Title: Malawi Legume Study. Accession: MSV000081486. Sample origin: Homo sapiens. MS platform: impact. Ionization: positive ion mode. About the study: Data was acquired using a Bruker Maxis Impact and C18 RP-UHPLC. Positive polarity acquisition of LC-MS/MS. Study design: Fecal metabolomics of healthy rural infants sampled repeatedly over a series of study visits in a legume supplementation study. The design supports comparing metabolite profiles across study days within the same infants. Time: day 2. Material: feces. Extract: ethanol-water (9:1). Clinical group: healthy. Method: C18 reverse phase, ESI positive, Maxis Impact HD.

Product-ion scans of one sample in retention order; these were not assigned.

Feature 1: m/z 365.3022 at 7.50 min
107.088 5
112.035 4
158.961 3
226.966 5
231.968 4
247.124 3
262.140 4
289.140 5
357.800 4
360.133 4
363.213 4
363.288 17
363.373 7
365.299 100

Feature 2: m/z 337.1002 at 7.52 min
115.963 55
153.154 81
164.093 77
253.253 64
258.075 100
335.278 71

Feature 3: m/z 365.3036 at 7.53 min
121.100 2
128.107 3
137.130 3
169.018 2
173.065 3
184.072 3
214.063 2
219.222 3
225.259 3
236.983 3
264.278 2
308.037 2
336.781 2
339.226 4
342.372 3
346.395 4
363.290 32
365.302 100

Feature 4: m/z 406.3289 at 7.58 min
98.984 6
109.099 5
115.958 4
120.078 6
125.135 4
179.103 4
264.270 8
265.177 3
282.145 5
339.147 3
339.217 21
340.226 5
357.227 16
360.322 11
362.237 10
368.398 4
404.274 4
406.326 100

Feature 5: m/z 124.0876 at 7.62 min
123.092 25
124.038 7
124.086 100

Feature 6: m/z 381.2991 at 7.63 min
97.098 5
100.075 3
121.104 3
130.998 5
138.127 3
184.076 5
209.073 3
215.041 2
227.065 4
254.140 3
262.269 3
338.347 6
339.184 14
339.218 4
341.170 5
359.186 3
373.000 3
381.299 100

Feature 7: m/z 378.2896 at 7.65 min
81.071 37
86.006 49
112.034 43
115.076 41
123.120 59
149.010 33
174.991 49
191.004 55
245.115 47
249.059 39
319.071 49
339.179 49
341.306 82
342.302 53
352.942 59
353.835 100
376.353 59
378.290 84

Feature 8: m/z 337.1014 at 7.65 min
85.100 5
108.090 6
125.097 5
157.014 4
164.948 6
185.132 5
281.102 7
285.133 8
296.247 4
332.208 5
335.218 7
337.106 100

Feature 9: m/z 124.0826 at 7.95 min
82.064 4
107.059 3
115.961 5
124.086 100

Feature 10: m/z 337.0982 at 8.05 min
100.060 33
163.126 28
184.887 30
223.900 33
271.051 36
280.020 32
306.904 25
317.296 100
321.259 38
335.085 28
335.246 28

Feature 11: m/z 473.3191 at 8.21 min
138.984 5
173.034 16
182.221 6
248.175 8
249.067 41
250.066 11
287.026 7
305.132 65
306.134 14
326.289 8
361.149 11
361.191 100
362.195 16
417.255 60
418.259 19
471.322 8
471.366 16
473.312 54

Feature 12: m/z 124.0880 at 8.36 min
123.092 13
123.116 1
123.964 3
124.086 100

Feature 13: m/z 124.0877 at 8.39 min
84.056 2
100.948 2
124.087 100

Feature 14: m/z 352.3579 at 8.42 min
85.101 5
90.976 4
100.075 13
211.108 5
214.991 5
216.837 4
271.948 5
292.302 6
350.196 4
352.362 100

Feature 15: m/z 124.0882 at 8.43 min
83.061 1
107.062 2
115.965 1
116.974 2
122.068 2
124.087 100

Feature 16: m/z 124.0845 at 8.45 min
82.064 1
83.059 3
115.955 2
116.968 3
124.087 100

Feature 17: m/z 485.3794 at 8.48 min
80.949 9
83.084 8
141.108 12
148.998 7
162.113 9
168.106 10
209.062 7
236.929 8
267.987 8
268.306 9
326.261 14
326.289 50
328.778 8
329.138 9
334.826 8
352.802 17
417.256 9
485.379 100

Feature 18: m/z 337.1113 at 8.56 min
81.057 44
132.988 58
151.052 58
169.021 58
215.877 56
237.264 100
268.995 50
280.121 47
299.119 67
299.203 47
303.310 64
315.864 56
326.919 56
335.221 56
335.315 56

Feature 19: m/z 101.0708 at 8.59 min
98.006 11
101.071 100

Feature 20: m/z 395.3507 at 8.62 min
90.970 12
101.005 8
120.990 6
122.024 7
123.040 7
149.133 10
155.008 13
158.964 6
176.965 6
206.897 8
226.951 16
256.974 9
261.252 8
274.037 7
327.168 6
329.216 9
346.791 10
395.351 100

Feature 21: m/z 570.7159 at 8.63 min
133.098 10
164.919 10
165.091 11
175.137 8
184.889 8
209.111 11
300.292 14
302.293 8
392.817 8
405.335 9
428.319 8
445.382 12
468.319 10
505.434 10
511.224 8
566.362 8
568.570 18
570.716 100

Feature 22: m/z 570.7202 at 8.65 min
100.956 17
162.111 12
188.834 11
200.964 12
249.180 11
250.262 12
272.979 18
300.301 14
313.261 12
330.285 12
332.665 12
390.851 13
421.265 12
427.428 12
428.180 13
567.616 13
568.562 29
570.720 100

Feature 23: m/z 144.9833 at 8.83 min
116.966 3
121.966 100
131.961 20
144.981 28

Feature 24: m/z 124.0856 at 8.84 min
83.063 3
84.056 4
101.949 1
115.966 1
124.086 100

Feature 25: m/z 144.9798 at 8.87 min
121.965 100
123.965 5
131.962 13
144.980 35

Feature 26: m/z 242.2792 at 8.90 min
85.100 100
99.117 33
107.965 82
127.059 35
153.017 49
160.108 57
162.104 55
172.099 37
180.972 41
184.898 45
197.074 45
210.885 41

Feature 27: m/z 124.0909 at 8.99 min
83.057 90
84.062 72
115.960 100

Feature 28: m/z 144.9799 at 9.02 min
121.965 100
122.973 4
131.962 10
144.983 29

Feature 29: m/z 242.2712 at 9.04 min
95.087 59
196.109 74
225.136 100

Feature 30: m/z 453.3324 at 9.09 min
90.976 6
93.075 6
101.060 7
148.928 5
158.952 6
184.892 5
187.038 41
188.039 6
218.917 13
226.954 8
244.169 4
284.815 14
286.806 5
291.154 5
304.825 8
342.770 9
421.140 6
453.332 100

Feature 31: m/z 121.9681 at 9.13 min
120.964 10
121.966 100
122.095 32

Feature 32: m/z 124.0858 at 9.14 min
83.059 4
84.054 1
90.026 1
107.061 1
115.963 1
124.086 100

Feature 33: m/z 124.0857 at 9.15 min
83.059 3
115.963 1
124.087 100

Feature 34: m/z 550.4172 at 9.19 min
119.085 20
135.124 18
143.083 15
145.097 16
159.112 17
171.115 15
187.150 20
195.117 23
197.131 19
202.176 18
209.132 15
226.952 22
237.162 22
298.285 14
298.343 20
441.226 17
458.350 23
550.410 100

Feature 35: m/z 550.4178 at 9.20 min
90.977 31
119.085 52
145.102 33
180.162 30
194.112 30
196.127 34
209.130 25
213.079 28
215.075 24
226.951 25
243.940 47
261.163 35
268.294 30
279.228 25
345.210 28
415.010 27
547.558 25
550.422 100

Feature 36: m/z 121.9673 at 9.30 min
114.981 27
121.965 100

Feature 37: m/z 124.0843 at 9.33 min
83.061 2
107.063 1
124.087 100

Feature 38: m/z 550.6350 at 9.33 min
80.948 5
134.104 2
158.963 7
198.140 2
202.910 3
216.929 4
226.954 6
227.063 2
292.171 2
296.335 4
298.348 9
318.234 3
484.278 4
499.116 3
547.352 2
547.386 4
548.371 3
550.631 100

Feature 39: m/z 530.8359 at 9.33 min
90.975 18
158.963 48
189.052 6
190.929 8
192.899 11
200.951 11
226.952 100
229.789 7
256.061 8
263.174 8
337.019 7
337.048 12
343.774 6
352.841 7
358.952 6
365.374 10
527.695 7
528.375 9

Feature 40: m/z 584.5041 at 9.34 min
80.944 28
125.096 37
153.127 31
180.102 33
184.896 28
188.906 24
209.168 24
228.041 24
242.847 33
252.876 39
284.818 38
300.845 25
346.688 24
416.780 26
582.388 28
582.530 26
582.870 39
584.509 100

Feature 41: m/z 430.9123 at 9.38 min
90.977 18
139.073 8
158.967 23
176.114 12
182.892 9
226.146 10
226.951 100
227.952 11
247.047 9
252.849 10
266.849 8
320.860 14
360.984 8
390.059 12
401.369 10
428.307 10
429.331 15
429.380 23

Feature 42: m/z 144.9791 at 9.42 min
121.966 100
123.964 5
131.962 14
144.981 30

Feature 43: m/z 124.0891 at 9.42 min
83.060 5
124.087 100

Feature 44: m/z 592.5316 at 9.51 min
80.946 9
158.967 9
179.183 7
184.890 10
224.878 7
280.087 8
301.155 10
311.245 8
311.305 19
313.265 17
332.284 8
337.273 13
589.336 10
589.382 15
589.435 8
590.436 16
590.520 10
592.525 100

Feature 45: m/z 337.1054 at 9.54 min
168.987 5
220.086 5
226.955 4
253.136 4
291.165 4
296.108 4
335.171 4
335.216 17
337.104 100

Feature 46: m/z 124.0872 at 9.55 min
121.039 1
124.087 100

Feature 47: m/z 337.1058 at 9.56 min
176.128 3
198.991 4
204.058 4
269.005 4
270.960 3
276.142 3
295.044 2
335.143 7
335.185 7
335.219 13
337.107 100

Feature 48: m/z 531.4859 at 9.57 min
90.976 5
153.049 3
158.963 6
173.115 3
190.910 4
226.949 10
227.954 5
285.270 3
290.210 3
300.894 3
367.236 3
381.821 3
394.944 3
397.065 3
444.377 3
493.003 3
529.356 4
531.486 100

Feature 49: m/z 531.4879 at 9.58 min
90.976 4
158.949 2
158.963 3
159.136 2
226.952 25
265.059 3
294.944 3
301.893 2
326.896 2
332.406 3
352.808 2
362.936 2
446.952 2
466.001 2
467.213 2
492.993 2
528.956 2
531.485 100

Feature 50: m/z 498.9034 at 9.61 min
83.080 8
90.976 29
137.131 7
158.918 6
158.961 25
161.907 6
162.906 8
176.975 8
219.213 8
226.952 100
228.951 8
237.227 6
320.861 10
362.932 6
363.933 6
364.828 8
389.162 6
496.469 8

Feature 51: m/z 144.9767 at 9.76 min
121.966 100
122.971 3
123.963 5
131.961 12

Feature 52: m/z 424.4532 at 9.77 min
90.976 36
120.986 5
200.173 7
200.205 7
204.984 5
218.914 7
226.958 16
242.225 11
256.015 8
286.988 11
290.044 7
315.182 5
363.181 6
363.392 10
378.253 5
422.241 20
422.440 5
424.452 100

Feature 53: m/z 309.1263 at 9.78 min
90.974 60
121.102 100
240.966 49
243.032 54
307.191 54

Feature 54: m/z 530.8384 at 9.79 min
90.975 14
91.979 4
111.080 3
158.966 17
184.888 7
195.973 5
200.950 4
226.927 5
226.953 100
227.952 7
236.993 4
243.942 3
345.280 3
362.931 5
396.953 4
400.029 3
500.317 4
529.310 5

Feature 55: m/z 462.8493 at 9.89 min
80.949 4
90.976 32
92.981 4
154.965 4
158.965 46
170.862 4
226.952 100
227.962 4
233.911 3
253.192 4
254.987 5
256.961 5
304.993 5
324.896 6
326.877 4
337.320 3
422.970 4
459.298 3

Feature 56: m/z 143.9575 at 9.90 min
121.965 100
131.960 12

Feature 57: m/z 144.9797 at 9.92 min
121.966 100
131.960 11
144.982 24

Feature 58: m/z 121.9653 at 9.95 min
96.081 8
111.837 13
121.966 100

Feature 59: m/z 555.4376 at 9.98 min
141.144 13
158.959 13
216.910 12
226.949 15
264.273 9
273.182 30
274.184 19
282.277 7
305.952 8
327.229 55
386.004 8
420.773 7
421.006 12
486.980 9
535.528 15
552.634 23
553.345 13
555.436 100

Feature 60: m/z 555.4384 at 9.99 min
257.103 6
259.006 9
273.131 6
273.180 24
274.182 16
278.281 6
299.189 10
317.216 6
327.230 56
328.196 9
328.228 14
329.233 9
479.929 7
544.135 6
552.635 19
553.353 23
553.434 11
555.440 100
